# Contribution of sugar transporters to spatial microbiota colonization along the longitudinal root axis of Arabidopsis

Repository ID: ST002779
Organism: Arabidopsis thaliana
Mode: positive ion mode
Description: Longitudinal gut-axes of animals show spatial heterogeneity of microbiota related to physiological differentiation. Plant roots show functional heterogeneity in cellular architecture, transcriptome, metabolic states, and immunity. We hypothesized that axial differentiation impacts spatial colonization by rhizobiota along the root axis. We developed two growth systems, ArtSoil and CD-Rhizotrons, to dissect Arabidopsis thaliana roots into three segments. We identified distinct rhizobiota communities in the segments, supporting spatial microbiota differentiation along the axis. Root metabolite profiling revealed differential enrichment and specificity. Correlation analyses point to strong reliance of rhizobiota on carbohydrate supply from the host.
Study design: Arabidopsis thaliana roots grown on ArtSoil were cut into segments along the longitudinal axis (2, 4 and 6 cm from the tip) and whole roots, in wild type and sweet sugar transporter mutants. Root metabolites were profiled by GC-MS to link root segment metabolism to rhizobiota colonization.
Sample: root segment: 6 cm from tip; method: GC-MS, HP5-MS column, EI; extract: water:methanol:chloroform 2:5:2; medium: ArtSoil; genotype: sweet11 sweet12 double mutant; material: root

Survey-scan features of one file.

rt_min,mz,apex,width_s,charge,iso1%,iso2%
10.14,113.0,2.0e3,3,-,-,-
10.15,103.0,6.1e3,2,-,-,-
10.15,219.1,3.2e3,2,-,-,-
10.16,85.1,5.7e3,3,-,-,-
10.16,99.1,2.5e3,4,-,-,-
10.17,114.1,5.5e3,2,-,-,-
10.20,373.1,1.4e4,2,1,33,19
10.21,129.0,2.8e3,2,-,-,-
10.22,130.0,1.7e4,2,-,-,-
10.22,202.0,2.1e3,1,-,-,-
10.22,144.0,2.0e3,2,-,-,-
10.22,117.0,1.1e4,2,-,-,-
10.22,116.0,9.1e3,2,-,-,-
10.22,245.0,4.9e3,2,1,26,12
10.22,100.0,3.2e3,3,-,-,-
10.22,234.1,2.5e3,2,1,25,-
10.22,159.0,2.1e3,1,-,-,-
10.22,118.0,2.3e3,2,-,-,-
10.24,102.1,4.1e3,2,-,-,-
10.24,125.0,2.2e3,1,-,-,-
10.25,218.1,3.9e3,2,1,26,-
10.27,228.0,3.9e3,2,1,20,-
10.28,189.1,3.0e3,2,-,-,-
10.29,86.0,2.8e3,2,-,-,-
10.29,174.1,1.5e4,2,1,21,11
10.29,248.1,1.4e4,2,1,28,14
10.29,290.1,5.4e3,2,1,25,15
10.32,71.1,3.7e3,3,-,-,-
10.32,129.1,2.6e3,3,-,-,-
10.33,185.0,2.2e3,2,-,-,-
10.33,257.0,2.0e3,2,-,-,-
10.34,183.0,2.2e3,2,-,-,-
10.36,207.0,3.4e3,2,1,23,-
10.37,142.1,3.5e3,2,-,-,-
10.38,129.1,2.9e3,2,-,-,-
10.40,201.0,2.8e3,2,-,-,-
10.40,205.1,2.3e3,2,-,-,-
10.43,257.0,4.0e3,2,-,-,-
10.45,142.0,4.2e3,2,-,-,-
10.46,71.1,5.9e3,2,-,-,-
10.46,85.1,5.3e3,2,-,-,-
10.46,174.0,2.3e3,2,-,-,-
10.46,258.1,2.2e3,2,-,-,-
10.50,156.0,2.1e3,3,-,-,-
10.51,132.0,3.5e3,2,-,-,-
10.51,129.0,3.1e3,2,-,-,-
10.52,229.1,1.1e4,2,1,19,10
10.52,117.0,8.2e3,2,-,-,-
10.54,218.1,4.5e3,2,-,-,-
10.54,142.0,4.1e3,2,-,-,-
10.55,183.1,2.0e3,2,-,-,-
10.55,71.1,1.0e4,3,-,-,-
10.56,85.1,7.4e3,3,-,-,-
10.56,99.1,3.5e3,3,-,-,-
10.56,113.1,3.2e3,3,-,-,-
10.56,163.0,2.2e3,2,-,-,-
10.57,70.0,2.9e3,6,-,-,-
10.57,82.0,2.2e3,2,-,-,-
10.57,83.0,2.2e3,3,-,-,-
10.57,171.0,2.1e3,3,-,-,-
10.57,224.1,9.5e3,2,1,15,8
10.57,283.1,6.6e3,1,1,26,13
10.57,352.1,2.8e3,2,1,31,10
10.57,84.1,2.5e3,4,-,-,-
10.57,337.1,3.9e3,1,1,26,9
10.57,111.0,2.1e3,3,-,-,-
10.58,129.1,6.5e3,2,-,-,-
10.58,157.1,4.7e3,2,1,18,-
10.59,252.0,4.6e3,2,-,-,-
10.60,209.0,2.4e3,2,1,26,-
10.60,141.0,2.5e3,3,-,-,-
10.60,98.0,2.5e3,2,-,-,-
10.60,128.1,4.9e3,2,-,-,-
10.60,169.1,2.0e3,4,-,-,-
10.61,243.1,3.3e3,1,1,25,17
10.61,115.0,2.7e3,4,-,-,-
10.62,146.1,3.4e3,2,-,-,-
10.63,187.0,2.6e3,2,-,-,-
10.64,350.1,4.9e3,2,-,-,-
10.64,351.1,2.0e3,1,-,-,-
10.66,144.0,2.1e3,2,-,-,-
10.66,142.0,2.4e3,2,-,-,-
10.72,255.1,6.7e3,2,1,25,17
10.77,172.0,7.6e3,2,-,-,-
10.77,201.0,2.5e3,2,-,-,-
10.77,103.0,1.1e4,2,1,13,19
10.77,173.0,9.2e3,2,-,-,-
10.77,191.1,5.7e3,2,1,19,-
10.77,117.0,4.2e3,2,-,-,-
10.77,262.1,3.9e3,2,1,25,11
10.77,139.0,3.1e3,2,-,-,-
10.77,89.0,2.5e3,2,-,-,-
10.77,144.1,2.4e3,2,-,-,-
10.77,365.1,2.2e3,2,1,32,22
10.77,202.0,2.2e3,2,-,-,-
10.77,128.0,2.2e3,2,-,-,-
10.77,174.0,2.1e3,2,-,-,-
10.78,133.0,5.8e3,3,-,-,-
10.78,229.1,2.5e3,2,-,-,-
10.79,211.0,8.7e3,1,1,17,10
10.79,179.1,6.4e3,2,1,20,14
10.79,253.0,2.3e3,2,-,-,-
10.79,136.0,2.2e3,2,-,-,-
10.82,85.1,7.0e3,3,-,-,-
10.82,142.0,6.2e3,1,-,-,-
10.82,206.0,5.2e3,2,-,-,-
10.82,337.1,2.8e3,2,1,32,15
10.83,71.1,6.3e3,3,-,-,-
10.83,283.1,3.3e3,2,-,-,-
10.83,100.0,3.0e3,2,-,-,-
10.83,352.1,2.2e3,2,-,-,-
10.87,105.0,2.3e3,2,-,-,-
10.87,103.0,1.1e4,2,-,-,-
10.87,173.1,9.4e3,2,1,18,-
10.87,172.0,5.8e3,2,-,-,-
10.87,114.0,2.3e3,2,-,-,-
10.87,146.0,2.1e3,2,-,-,-
10.87,288.1,2.0e3,2,1,30,-
10.88,262.1,9.7e3,2,1,25,11
10.88,89.0,3.2e3,2,-,-,-
10.88,202.0,2.1e3,2,-,-,-
10.88,201.0,2.0e3,2,-,-,-
10.89,205.0,2.2e3,5,-,-,-
10.89,341.0,1.7e4,2,1,32,23
10.89,221.1,1.0e4,4,-,-,-
10.89,399.0,1.0e4,2,1,38,26
10.89,324.9,3.8e3,2,-,-,-
10.89,382.9,3.3e3,2,1,41,-
10.89,385.0,2.7e3,2,1,42,27
10.90,503.2,1.6e4,2,1,49,-
10.90,505.1,6.2e3,2,1,40,18
10.90,271.0,7.1e3,2,1,24,10
10.90,98.0,3.9e3,2,-,-,-
10.91,85.1,1.6e4,2,1,12,9
10.91,99.1,7.9e3,2,-,-,-
10.91,70.1,5.4e3,3,-,-,-
10.91,155.1,4.3e3,2,-,-,-
10.91,84.1,3.5e3,4,-,-,-
10.92,113.1,5.1e3,2,-,-,-
10.92,83.0,2.4e3,3,-,-,-
10.92,141.1,2.0e3,4,-,-,-
10.92,61.0,2.3e3,3,-,-,-
10.92,101.0,1.8e4,2,-,-,-
10.92,265.1,1.7e4,2,1,27,14
10.92,217.1,1.7e4,2,1,25,18
10.92,263.1,1.5e4,2,1,24,-
10.92,171.0,1.5e4,2,1,14,17
10.92,131.0,1.4e4,3,-,-,-
10.92,143.0,9.2e3,2,-,-,-
10.92,135.0,4.3e3,2,-,-,-
10.92,132.0,3.0e3,2,-,-,-
10.92,204.0,2.5e3,2,-,-,-
10.93,117.0,1.5e4,2,1,14,18
10.93,319.1,9.9e3,2,1,26,14
10.93,72.1,9.5e3,2,-,-,-
10.93,306.1,9.5e3,2,-,-,-
10.93,192.1,7.4e3,2,-,-,-
10.93,305.1,5.6e3,2,-,-,-
10.93,129.0,4.3e3,4,-,-,-
10.93,203.0,4.2e3,2,-,-,-
10.93,163.1,3.8e3,2,-,-,-
10.93,222.0,2.8e3,4,-,-,-
10.93,114.9,2.6e3,3,-,-,-
10.93,207.0,7.7e3,2,1,20,-
10.93,116.0,3.7e3,2,-,-,-
10.93,102.0,2.9e3,2,-,-,-
10.93,193.0,2.8e3,2,1,18,-
10.95,209.0,2.1e3,2,1,22,-
10.96,243.0,2.2e3,2,-,-,-
10.99,97.1,4.5e3,3,-,-,-
10.99,123.1,2.3e3,2,-,-,-
10.99,109.0,2.1e3,2,-,-,-
11.00,99.1,4.7e3,3,-,-,-
11.01,85.1,4.0e3,3,-,-,-
11.01,86.0,3.0e3,4,-,-,-
11.02,174.1,1.7e4,4,-,-,-
11.02,175.1,4.4e3,4,-,-,-
11.02,88.0,3.4e3,2,-,-,-
11.02,146.0,3.3e3,4,-,-,-
11.03,161.1,9.1e3,2,1,15,10
11.03,191.0,2.0e3,2,-,-,-
11.03,243.1,1.6e4,2,1,26,11
11.03,115.0,1.3e4,2,-,-,-
11.03,100.0,1.1e4,2,-,-,-
11.03,103.0,9.6e3,2,1,15,-
11.03,128.0,7.8e3,2,-,-,-
11.03,101.0,7.6e3,2,-,-,-
11.03,111.0,3.1e3,2,-,-,-
11.03,145.0,2.1e3,2,-,-,-
11.04,129.0,3.0e3,2,-,-,-
11.05,227.1,2.2e3,3,-,-,-
11.06,221.1,4.9e3,2,1,26,18
11.06,341.0,2.8e3,2,1,34,21
11.11,113.1,7.0e3,2,-,-,-
11.11,116.0,3.5e3,2,-,-,-
11.11,81.0,2.8e3,2,-,-,-
11.11,125.1,1.9e4,2,-,-,-
11.11,111.1,1.7e4,2,1,13,-
11.11,127.1,1.6e4,2,-,-,-
11.11,229.1,1.2e4,2,1,25,-
11.11,109.1,1.0e4,2,-,-,-
11.11,72.1,7.8e3,2,-,-,-
11.11,173.1,5.8e3,2,-,-,-
11.11,121.0,5.5e3,2,1,13,22
11.11,95.1,5.1e3,2,-,-,-
11.11,115.0,3.6e3,4,-,-,-
11.11,172.0,2.9e3,2,-,-,-
11.11,171.0,2.5e3,3,-,-,-
11.11,93.0,2.2e3,2,-,-,-
11.11,231.1,1.9e4,2,1,18,9
11.11,213.1,1.8e4,2,-,-,-
11.11,129.0,1.3e4,2,-,-,-
11.11,96.1,8.3e3,2,-,-,-
11.11,132.0,6.9e3,2,-,-,-
11.11,201.1,6.3e3,2,1,21,-
11.11,70.1,5.2e3,2,-,-,-
11.11,214.1,5.0e3,2,-,-,-
11.11,71.1,4.6e3,3,-,-,-
11.11,87.0,3.9e3,2,-,-,-
11.11,185.1,3.2e3,2,-,-,-
11.11,128.1,3.1e3,2,-,-,-
11.11,137.1,3.1e3,2,-,-,-
11.11,67.0,2.7e3,2,-,-,-
11.11,61.0,2.7e3,2,-,-,-
11.11,101.0,2.4e3,2,-,-,-
11.12,89.0,2.3e3,3,-,-,-
11.12,191.0,2.8e3,3,1,24,-
11.12,208.0,2.5e3,2,-,-,-
11.15,146.1,3.6e3,1,-,-,-
11.15,176.0,2.5e3,2,-,-,-
11.15,86.0,2.3e3,2,-,-,-
11.15,142.1,6.7e3,2,-,-,-
11.15,175.1,5.5e3,2,-,-,-
11.15,102.0,2.9e3,2,-,-,-
11.15,289.1,2.5e3,1,-,-,-
11.15,268.0,2.2e3,2,-,-,-
11.16,267.1,4.6e3,2,-,-,-
11.16,349.1,2.9e3,2,1,19,-
11.16,369.1,2.3e3,2,1,36,18
11.17,205.0,2.5e3,2,1,24,-
11.17,221.1,5.9e3,2,1,25,-
11.17,217.1,3.7e3,2,-,-,-
11.18,341.0,2.7e3,3,1,34,-
11.18,355.0,2.0e3,3,-,-,-
11.22,61.0,6.2e3,2,-,-,-
11.23,129.0,5.2e3,5,-,-,-
11.23,250.1,4.1e3,2,1,21,15
11.23,293.1,7.6e3,2,1,25,14
11.23,208.0,2.2e3,2,-,-,-
11.23,348.2,4.9e3,1,-,-,-
11.24,219.1,1.9e4,2,-,-,-
11.24,349.1,5.5e3,2,1,36,18
11.24,144.0,2.4e3,3,-,-,-
11.24,246.0,2.2e3,2,-,-,-
11.24,189.1,8.3e3,2,-,-,-
11.24,220.1,7.6e3,2,-,-,-
11.24,172.0,5.1e3,2,-,-,-
11.24,116.0,3.3e3,3,-,-,-
11.24,160.0,3.3e3,3,-,-,-
11.24,98.0,2.9e3,4,-,-,-
11.25,133.0,1.7e4,3,-,-,-
11.25,216.1,1.4e4,2,-,-,-
11.25,306.1,1.4e4,2,1,32,17
11.25,334.1,8.5e3,2,1,34,17
11.25,292.1,8.1e3,2,-,-,-
11.25,163.1,7.1e3,2,-,-,-
11.25,70.0,6.7e3,3,-,-,-
11.25,142.0,6.7e3,2,-,-,-
11.25,132.0,5.7e3,3,-,-,-
11.25,190.1,5.7e3,2,-,-,-
11.25,115.0,5.6e3,3,-,-,-
11.25,245.0,4.5e3,2,-,-,-
11.25,244.0,4.5e3,2,-,-,-
11.25,205.1,3.9e3,2,-,-,-
11.25,221.0,3.7e3,2,-,-,-
11.25,99.0,3.3e3,3,-,-,-
11.25,191.0,2.3e3,3,-,-,-
11.25,149.0,1.6e4,4,1,14,7
11.25,143.0,3.8e3,4,-,-,-
11.26,85.1,4.9e3,4,-,-,-
11.26,141.0,2.7e3,3,-,-,-
11.26,112.0,3.5e3,2,-,-,-
11.27,72.1,9.4e3,4,-,-,-
11.27,140.0,9.3e3,2,-,-,-
11.27,273.1,3.5e3,2,-,-,-
11.27,135.0,3.0e3,5,-,-,-
11.27,113.0,2.9e3,3,-,-,-
11.27,93.5,2.5e3,2,-,-,-
11.27,121.5,9.9e3,2,-,-,-
11.27,154.0,5.2e3,2,-,-,-
11.27,214.0,5.2e3,2,-,-,-
11.27,228.1,4.4e3,2,-,-,-
11.27,67.0,2.5e3,4,-,-,-
11.27,171.0,2.9e3,4,-,-,-
11.28,96.0,3.3e3,2,-,-,-
11.28,237.0,2.8e3,2,-,-,-
11.28,283.1,2.2e3,2,-,-,-
11.28,82.0,2.1e3,3,-,-,-
11.28,186.0,6.3e3,2,-,-,-
11.28,201.0,2.0e3,2,-,-,-
11.28,276.1,5.2e3,2,-,-,-
11.29,297.1,2.1e3,2,1,32,-
11.32,102.0,3.1e3,2,-,-,-
11.32,219.0,2.9e3,2,-,-,-
11.33,100.0,1.6e4,2,-,-,-
11.33,133.0,1.2e4,2,-,-,-
11.33,146.1,7.4e3,2,-,-,-
11.33,144.4,6.3e3,2,-,-,-
11.33,114.0,4.4e3,2,-,-,-
11.33,87.0,3.7e3,2,-,-,-
11.33,116.0,3.3e3,2,-,-,-
11.33,128.0,3.2e3,2,-,-,-
11.33,68.0,3.0e3,2,-,-,-
11.33,221.0,2.6e3,2,-,-,-
11.33,112.0,2.4e3,2,-,-,-
11.33,246.1,1.9e4,2,1,26,13
11.33,143.0,1.8e4,2,-,-,-
11.33,172.1,1.4e4,2,-,-,-
11.33,130.0,1.4e4,3,-,-,-
11.33,142.1,1.2e4,2,-,-,-
11.33,144.1,6.0e3,2,-,-,-
11.33,214.1,4.7e3,2,-,-,-
11.35,85.1,6.7e3,3,-,-,-
11.35,71.1,7.5e3,2,-,-,-
11.36,299.0,2.6e3,2,-,-,-
11.38,144.0,5.5e3,2,-,-,-
11.38,87.0,2.8e3,3,-,-,-
11.38,231.1,1.7e4,2,1,19,7
11.38,216.1,7.0e3,2,-,-,-
11.38,132.0,6.5e3,2,-,-,-
11.38,201.1,3.2e3,2,-,-,-
11.38,185.0,2.1e3,4,-,-,-
11.38,141.0,2.1e3,3,-,-,-
11.39,245.1,1.8e4,2,1,23,8
11.39,159.1,1.6e4,2,1,17,8
11.39,157.0,1.5e4,2,1,15,-
11.39,83.1,1.4e4,2,-,-,-
11.39,213.1,1.4e4,2,1,21,-
11.39,111.1,1.1e4,2,-,-,-
11.39,115.1,1.1e4,2,-,-,-
11.39,139.1,8.7e3,2,-,-,-
11.39,109.1,7.1e3,2,-,-,-
11.39,215.1,4.7e3,2,-,-,-
11.39,116.0,3.8e3,2,-,-,-
11.39,95.0,3.7e3,2,-,-,-
11.39,113.0,3.7e3,2,-,-,-
11.39,96.1,3.3e3,2,-,-,-
11.39,121.0,2.2e3,2,-,-,-
11.39,194.0,2.2e3,2,-,-,-
11.39,143.0,1.0e4,2,-,-,-
11.39,217.1,5.0e3,2,-,-,-
11.40,257.1,2.2e3,3,-,-,-
11.40,199.0,4.5e3,2,1,21,-
11.40,172.1,2.1e3,2,-,-,-
11.40,171.1,8.0e3,2,-,-,-
11.40,329.1,2.6e3,2,1,34,28
11.43,66.0,8.5e3,263,-,-,-
11.46,107.0,7.6e3,57,-,-,-
11.46,115.0,5.7e3,2,-,-,-
11.46,235.1,4.1e3,2,1,21,10
11.46,135.0,3.6e3,3,-,-,-
11.46,233.1,3.6e3,2,1,25,-
11.46,219.1,2.8e3,2,-,-,-
11.46,119.0,2.5e3,4,-,-,-
11.46,88.0,2.0e3,2,-,-,-
11.46,207.1,1.3e4,2,1,21,-
11.46,247.1,1.0e4,2,1,25,12
11.46,175.1,8.3e3,2,1,18,-
11.46,191.1,6.9e3,2,1,23,19
11.46,91.0,5.9e3,2,-,-,-
11.46,221.1,5.8e3,2,-,-,-
11.46,128.0,5.2e3,2,-,-,-
11.46,81.0,4.7e3,2,-,-,-
11.46,151.0,4.6e3,2,-,-,-
11.46,179.1,4.3e3,2,-,-,-
11.46,143.0,3.1e3,3,-,-,-
11.46,189.1,3.0e3,2,-,-,-
11.46,163.0,2.7e3,2,-,-,-
11.46,161.0,2.6e3,2,-,-,-
11.46,165.0,2.3e3,2,-,-,-
11.47,205.1,5.6e3,2,-,-,-
11.47,177.0,3.1e3,2,-,-,-
11.47,124.0,3.1e3,2,-,-,-
11.47,95.0,2.8e3,2,-,-,-
11.47,206.0,2.0e3,2,-,-,-
11.47,129.0,4.3e3,3,-,-,-
11.47,120.1,5.9e3,2,-,-,-
11.47,146.1,5.3e3,2,-,-,-
11.47,243.1,3.7e3,2,1,23,-
11.51,239.0,1.6e4,2,1,22,11
11.51,342.1,9.5e3,1,1,34,16
11.53,205.1,4.8e3,2,1,24,-
11.53,217.1,4.3e3,2,-,-,-
11.53,292.1,8.9e3,2,-,-,-
11.53,220.1,4.5e3,2,-,-,-
11.53,447.1,2.1e3,2,1,40,28
11.54,84.0,3.0e3,4,-,-,-
11.54,221.0,2.0e3,2,-,-,-
11.54,83.1,4.3e3,2,-,-,-
11.54,293.1,3.0e3,2,-,-,-
